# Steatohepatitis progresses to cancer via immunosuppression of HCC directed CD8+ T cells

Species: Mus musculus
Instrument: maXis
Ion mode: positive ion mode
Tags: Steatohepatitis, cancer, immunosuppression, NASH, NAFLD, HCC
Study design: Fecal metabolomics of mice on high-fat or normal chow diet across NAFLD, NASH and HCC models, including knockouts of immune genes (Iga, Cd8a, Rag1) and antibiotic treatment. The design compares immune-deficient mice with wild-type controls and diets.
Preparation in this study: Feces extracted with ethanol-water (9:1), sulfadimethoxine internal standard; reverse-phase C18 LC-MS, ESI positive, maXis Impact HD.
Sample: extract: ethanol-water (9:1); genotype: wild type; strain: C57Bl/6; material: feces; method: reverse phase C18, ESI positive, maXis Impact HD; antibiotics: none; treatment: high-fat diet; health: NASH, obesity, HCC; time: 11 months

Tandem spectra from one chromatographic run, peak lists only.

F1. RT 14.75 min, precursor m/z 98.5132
87.006 999
96.011 805
97.010 384
95.013 180
86.009 174
88.004 159
79.001 107
77.999 90
90.944 61
89.002 60
86.966 44
91.006 43
95.039 37
92.003 30

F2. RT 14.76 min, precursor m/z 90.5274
87.005 999
78.000 217
88.006 179
79.018 53
88.024 36
78.999 24

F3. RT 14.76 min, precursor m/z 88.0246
78.001 999
86.009 735
77.004 314
77.023 248
88.026 223

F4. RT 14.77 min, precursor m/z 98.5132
87.006 999
96.010 704
97.009 155
78.000 147
86.006 94
88.005 77
82.998 43
87.027 36
74.943 31
79.022 27
95.014 25
90.009 22
77.975 21
90.942 21

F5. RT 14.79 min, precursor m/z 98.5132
87.006 999
96.011 541
97.011 173
78.001 116
86.007 100
88.006 50
95.010 43
90.949 24

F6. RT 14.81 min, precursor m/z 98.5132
87.005 999
96.011 655
78.000 170
97.010 119
86.008 96
88.007 46
90.950 41
95.015 39
82.997 32
89.001 23
87.080 22

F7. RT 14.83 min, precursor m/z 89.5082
87.006 999
78.001 134
86.007 90
82.998 25
77.004 22

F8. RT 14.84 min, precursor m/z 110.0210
87.006 999
96.011 487
99.014 345
78.000 167
86.009 122
98.016 102
108.020 44
99.950 41
95.013 37
82.998 35
90.009 27
88.007 23
90.948 23
97.012 21

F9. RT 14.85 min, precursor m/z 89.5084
87.006 999
78.001 112
86.008 99
82.998 22

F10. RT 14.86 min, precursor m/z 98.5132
87.006 999
96.010 607
78.001 204
86.008 124
95.012 62
97.007 50
88.007 44
90.947 43
89.009 29
90.009 26
82.998 24

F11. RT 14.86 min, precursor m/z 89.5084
87.006 999
78.001 204
86.008 114
82.998 23

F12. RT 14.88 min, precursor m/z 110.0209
87.006 999
96.011 386
99.015 365
78.001 195
86.008 97
98.016 71
99.948 55
82.999 42
105.016 42
95.013 32
90.009 30
88.007 29
110.022 29
108.019 21

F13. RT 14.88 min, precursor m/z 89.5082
87.006 999
78.001 174
86.008 104
77.003 24

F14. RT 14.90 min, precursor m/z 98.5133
87.005 999
96.011 491
78.001 106
86.008 86
95.013 51
88.007 31
97.012 29
83.001 26
89.966 21

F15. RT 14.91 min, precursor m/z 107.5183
86.009 999
93.022 844
95.015 506
87.004 263
97.951 243
77.006 223
98.008 182
88.950 149

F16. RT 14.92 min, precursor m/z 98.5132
87.006 999
96.011 689
78.000 243
86.009 110
97.010 63
90.948 45
95.014 30
83.000 27

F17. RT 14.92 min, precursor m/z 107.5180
86.009 999
87.005 280
77.004 259
95.012 255
97.955 183
95.035 140
96.010 128
99.009 123
84.017 111
75.012 106
93.022 106
74.946 98
86.073 64

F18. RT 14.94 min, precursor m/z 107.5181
86.009 999
95.013 545
87.005 353
97.955 247
77.999 174
86.036 160
82.997 137
84.014 137
88.952 133

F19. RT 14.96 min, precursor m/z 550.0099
526.993 999
538.503 859
527.496 227
539.001 197
115.958 140
539.515 102
133.972 82
527.988 71
545.953 53
517.989 51
537.502 51
525.996 47
540.507 37
538.003 34
528.497 31
537.008 30
529.503 28
526.510 25
74.935 22
540.003 22
250.910 21

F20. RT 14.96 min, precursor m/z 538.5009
510.005 999
519.010 613
500.998 296
475.118 261
538.507 261
457.087 226
510.508 206
472.484 191
501.288 186
527.009 186
498.494 181
477.160 176
481.286 176
500.413 176
355.189 171
477.466 171
482.234 171
487.237 171
241.063 166
479.145 166
498.702 166
527.504 166

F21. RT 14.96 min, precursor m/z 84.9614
84.960 999
83.002 468
77.998 234

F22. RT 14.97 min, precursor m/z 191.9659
164.985 999
132.958 218
173.985 203
142.958 201
174.978 197
107.049 125
109.981 123
154.968 119
131.974 115
150.966 115
167.972 109
108.960 99
130.960 97
169.951 95
123.966 92
168.930 92
99.950 84
121.969 84
148.991 84
144.983 82
151.955 80
141.959 78

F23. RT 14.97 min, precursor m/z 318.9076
295.889 999
267.893 810
249.887 537
277.881 426
180.890 370
204.860 278
293.894 266
247.888 263
296.895 252
290.914 244
274.894 237
240.910 215
177.866 211
204.887 211
200.877 200
213.881 192
260.876 185
195.882 174
311.919 174
198.897 155
248.870 152
268.912 152

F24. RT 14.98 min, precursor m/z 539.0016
498.492 999
489.496 382
507.495 349
247.937 259
459.995 240
319.939 226
462.278 207
245.831 198
498.985 193
477.066 189
438.372 170
518.992 170
350.718 160
496.234 160
287.826 155
208.889 151
433.931 151
441.229 151
502.467 151
385.176 146
489.734 146
490.258 146

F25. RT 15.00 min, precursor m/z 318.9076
295.888 999
267.895 677
180.886 422
249.882 406
177.865 335
276.893 270
312.897 248
290.906 223
253.887 220
272.900 217
277.879 217
250.892 202
272.856 195
163.887 189
293.901 186
226.899 180
254.847 180
118.944 174
205.895 164
274.896 164
293.870 164
172.875 158

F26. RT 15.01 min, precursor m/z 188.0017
163.942 999
145.930 747
181.953 658
119.975 647
98.974 424
129.970 377
121.968 352
164.032 331
114.971 305
159.969 298
113.964 284
141.956 248
107.952 244
128.954 237
162.991 216
90.950 172
178.880 158
147.968 155
105.936 144
82.985 140
116.969 133
130.950 126

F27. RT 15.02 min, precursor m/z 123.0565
99.949 999
113.965 438
90.949 270
123.054 183
109.944 150
117.960 112
100.949 64
88.953 53
81.938 53
116.975 47
119.017 46
78.036 42
111.970 39
84.962 31
82.945 30
108.960 30
120.969 29
101.948 26
88.023 23

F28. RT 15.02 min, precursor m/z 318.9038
267.900 999
295.892 906
249.886 788
296.896 377
272.859 308
180.888 297
190.878 252
226.894 235
268.899 235
172.871 211
177.868 211
277.878 211
293.897 207
278.885 204
277.013 190
98.974 180
127.864 176
155.871 169
181.889 169
271.998 162
236.835 156
281.912 152

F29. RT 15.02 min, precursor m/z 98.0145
87.005 999
96.009 254
78.000 240
90.948 52
88.005 44
82.997 40
86.006 38
